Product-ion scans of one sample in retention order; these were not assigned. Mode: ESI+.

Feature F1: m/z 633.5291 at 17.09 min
strong (>30%): 409.380
medium (5-30%): 109.101 121.101 123.117 135.116 137.133 149.132 163.147 167.105 189.165 191.179 203.178 205.194 217.195 219.214 410.383 631.397
weak (<5%): 81.069 95.087 107.086 149.093 161.131 177.160 192.184 231.208 299.271 339.293 423.396 631.471

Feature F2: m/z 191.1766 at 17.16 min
strong (>30%): 191.178
medium (5-30%): 95.088 109.101 121.099 132.075 149.132
weak (<5%): 73.097 83.089 93.066 96.091 98.107 104.070 107.083 123.091 123.138 126.067 128.836 150.095 154.933 163.125 186.166

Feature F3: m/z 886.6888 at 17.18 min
strong (>30%): 706.632 707.637
medium (5-30%): 688.625 708.638 868.682 869.682
weak (<5%): 479.392 689.627 706.716 722.638

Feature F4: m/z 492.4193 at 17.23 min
strong (>30%): 475.398 476.400
medium (5-30%): 175.108 457.390 477.397
weak (<5%): 153.002 171.011 195.065 223.115 239.109 458.390 474.411 476.451

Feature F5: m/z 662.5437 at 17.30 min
strong (>30%): 88.076
medium (5-30%): 177.053 409.381 643.589 644.588
weak (<5%): 81.071 89.079 171.015 175.108 178.057 189.161 391.300 645.589

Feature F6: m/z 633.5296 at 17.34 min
strong (>30%): 167.105 191.178 409.380
medium (5-30%): 95.085 109.101 121.099 123.117 137.131 149.131 161.133 163.146 203.178 205.193 217.194 219.207 231.210 410.382 423.394 601.479
weak (<5%): 83.089 93.069 97.102 107.085 133.104 135.116 177.164 179.177 189.162 191.207 193.191 245.221 271.241 299.270 313.286 315.299 424.404

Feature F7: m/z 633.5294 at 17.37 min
strong (>30%): 191.178 409.379
medium (5-30%): 95.085 109.101 121.100 123.116 135.114 137.133 149.132 163.147 167.105 189.165 203.177 205.193 217.192 219.207 410.383 423.395 424.399
weak (<5%): 81.070 131.083 147.112 177.161 192.182 193.194 201.164 204.180 231.207 257.223 259.239 271.239 299.266 339.304 601.490

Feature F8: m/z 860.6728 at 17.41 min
strong (>30%): 698.629 699.630
medium (5-30%): 680.618 681.615 700.628 860.682
weak (<5%): 296.258 409.384 662.613 699.723

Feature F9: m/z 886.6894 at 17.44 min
strong (>30%): 724.644 725.646
medium (5-30%): 706.633 707.632 726.646 886.694
weak (<5%): 296.257 708.634

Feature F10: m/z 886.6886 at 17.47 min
strong (>30%): 724.644 725.645
medium (5-30%): 706.632 707.632 726.650 886.698
weak (<5%): 296.259 381.151 547.506 688.615 724.731 724.772

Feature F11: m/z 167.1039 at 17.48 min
strong (>30%): 107.048 121.101 124.086 149.095
medium (5-30%): 79.054 81.068 83.050 91.055 93.034 93.070 93.086 95.083 97.063 99.045 107.083 109.064 111.043 119.084 122.106 125.059 125.085 131.087 139.110 150.102 151.099
weak (<5%): 73.030 78.920 89.940 94.073 95.050 95.127 107.027 108.085 121.060 126.060 129.066

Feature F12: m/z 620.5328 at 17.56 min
strong (>30%): 149.131 191.177 195.136 205.193 409.380 410.383
medium (5-30%): 95.085 109.100 121.100 123.115 135.116 147.116 163.149 177.126 189.162 192.179 203.178 206.197 217.195 219.208
weak (<5%): 81.070 107.083 111.115 133.100 137.129 150.134 159.115 161.132 175.147 177.162 196.141 204.182 231.206 299.269 325.288 411.385

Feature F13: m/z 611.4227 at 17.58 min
strong (>30%): 177.054
medium (5-30%): 107.049 145.027 177.126 178.057
weak (<5%): 178.129

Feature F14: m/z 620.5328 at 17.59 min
strong (>30%): 149.131 191.178 195.136 205.193 409.380 410.384
medium (5-30%): 95.085 107.086 109.100 121.101 123.116 135.115 163.148 177.126 177.161 192.181 203.178 206.198 217.193 231.207
weak (<5%): 81.070 93.070 119.086 133.103 136.119 147.116 150.134 159.116 189.164 196.139 204.182 218.197 219.209 271.243 299.271 411.385

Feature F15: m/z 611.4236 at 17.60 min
strong (>30%): 177.053
medium (5-30%): 107.049 145.028 177.125 178.057
weak (<5%): 149.132 178.130 433.292

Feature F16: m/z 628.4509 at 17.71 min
strong (>30%): 177.053
medium (5-30%): 107.048 145.027 177.126 178.057
weak (<5%): 178.130 409.380

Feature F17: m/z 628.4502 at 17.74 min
strong (>30%): 177.054
medium (5-30%): 107.050 145.026 177.127 178.057 409.382
weak (<5%): 149.130 177.155 178.132 191.179 335.253 410.385 611.420

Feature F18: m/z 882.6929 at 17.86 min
strong (>30%): 307.080 325.089 381.153 623.411
medium (5-30%): 263.090 279.084 308.082 326.093 382.155 399.163 437.215 438.217 493.277 511.289 512.289 549.341 624.414 679.477 735.537 736.544 865.669 866.674
weak (<5%): 235.098 261.074 327.091 381.209 383.156 400.165 455.220 494.282 567.351 625.422 680.481 791.598 882.696

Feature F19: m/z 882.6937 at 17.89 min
strong (>30%): 307.078 325.090 381.152 623.413
medium (5-30%): 263.091 279.086 308.081 326.093 382.155 399.164 437.214 493.278 511.289 512.288 624.417 625.414 679.476 735.539 736.539 865.674 866.682
weak (<5%): 217.085 235.095 261.073 325.152 327.096 383.159 438.219 455.226 494.281 549.344 567.349 680.476 791.591 882.699

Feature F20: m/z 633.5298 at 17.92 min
strong (>30%): 149.132 163.147 203.178 423.397 424.401 601.482
medium (5-30%): 83.087 95.085 109.101 121.099 123.115 135.115 137.130 147.079 147.115 161.130 173.139 175.143 177.056 177.163 187.146 189.164 191.178 193.198 204.177 205.191 217.195 218.196 219.209 231.207 245.224 257.225 273.256 299.272 409.383
weak (<5%): 271.241

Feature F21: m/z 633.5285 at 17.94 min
strong (>30%): 149.131 163.145 191.177 203.177 219.209 423.396 424.403 601.482
medium (5-30%): 81.072 95.086 97.101 107.084 109.101 121.101 123.116 133.102 135.115 137.132 147.118 151.148 161.130 175.146 177.162 187.147 189.162 193.192 205.194 217.191 218.198 231.209 245.230 257.223 271.239 299.266 339.299 409.379

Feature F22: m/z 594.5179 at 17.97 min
strong (>30%): 191.178 409.381 410.385
medium (5-30%): 95.085 109.101 121.100 123.116 133.100 135.116 137.131 149.132 151.110 163.148 169.121 177.161 192.182 203.179 205.193 217.193 219.209
weak (<5%): 81.070 107.084 151.146 161.130 175.146 179.178 189.162 206.198 229.193 231.209 257.223 259.240 271.239 285.253 299.274 411.387

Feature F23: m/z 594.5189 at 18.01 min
strong (>30%): 191.178 409.381 410.384
medium (5-30%): 95.086 109.101 121.101 123.115 135.116 137.132 149.132 151.111 163.147 169.120 192.183 203.178 205.194 217.194 219.208 259.240
weak (<5%): 81.070 107.085 133.101 138.134 151.147 161.131 175.146 177.162 179.177 189.162 193.193 206.198 218.197 231.209 257.226 271.238 411.386

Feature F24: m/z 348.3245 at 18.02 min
strong (>30%): 239.236 313.271
medium (5-30%): 81.038 85.103 93.070 109.100 113.133 123.113 129.054 129.100 131.068 137.132 201.185 230.155 240.236 248.152 257.243 290.145 290.176 313.116 314.277 330.311 331.285 332.075
weak (<5%): 83.056 89.060 95.086 98.983 112.121 127.149 134.101 225.114 239.199 291.155 302.066 331.177

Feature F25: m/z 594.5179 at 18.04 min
strong (>30%): 191.178 409.381 410.384
medium (5-30%): 95.085 109.101 121.100 123.116 133.100 135.116 137.132 149.132 151.111 163.146 169.121 177.163 189.163 192.181 203.178 205.193 217.194 231.208 259.241 271.242 351.297
weak (<5%): 81.071 115.086 147.116 151.147 161.132 179.180 193.192 206.197 218.196 219.210 257.222 411.390

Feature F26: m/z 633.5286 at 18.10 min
strong (>30%): 191.178 409.379 423.396 601.488
medium (5-30%): 95.087 109.101 121.100 123.113 135.117 137.130 149.132 151.146 163.148 167.107 175.148 177.051 177.162 187.146 189.162 192.182 203.179 204.186 205.192 206.198 217.193 219.212 231.209 243.209 257.224 271.236 281.096 285.255 299.275 410.385 423.429 424.397

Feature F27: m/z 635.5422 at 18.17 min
strong (>30%): 191.178 409.381 601.485
medium (5-30%): 95.085 109.099 119.084 121.099 123.115 135.117 137.132 149.131 151.113 163.145 167.107 169.119 177.159 189.164 192.182 193.192 203.177 205.196 217.194 218.197 219.205 259.241 339.299 410.385 423.398 602.483
weak (<5%): 105.068 107.088 161.138 231.213 313.285 409.439 424.409

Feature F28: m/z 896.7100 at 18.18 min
strong (>30%): 734.663 735.666
medium (5-30%): 716.654 717.653 736.669 896.716
weak (<5%): 278.243 718.664

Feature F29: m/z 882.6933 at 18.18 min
strong (>30%): 307.080 325.090 381.152 623.413
medium (5-30%): 263.091 279.085 326.092 382.156 399.164 437.214 493.276 511.287 512.292 624.415 735.540 736.547 865.672
weak (<5%): 235.095 261.074 308.085 383.161 389.193 400.169 438.220 494.277 549.339 567.346 625.420 679.477 680.481 866.677 882.701

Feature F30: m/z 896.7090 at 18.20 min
strong (>30%): 734.663 735.667
medium (5-30%): 716.654 717.653 736.670 896.713
weak (<5%): 261.218

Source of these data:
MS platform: Maxis II q-TOF
Preparation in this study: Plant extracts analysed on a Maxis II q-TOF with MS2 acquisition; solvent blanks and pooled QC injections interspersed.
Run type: pooled QC
Title: Various plant parts
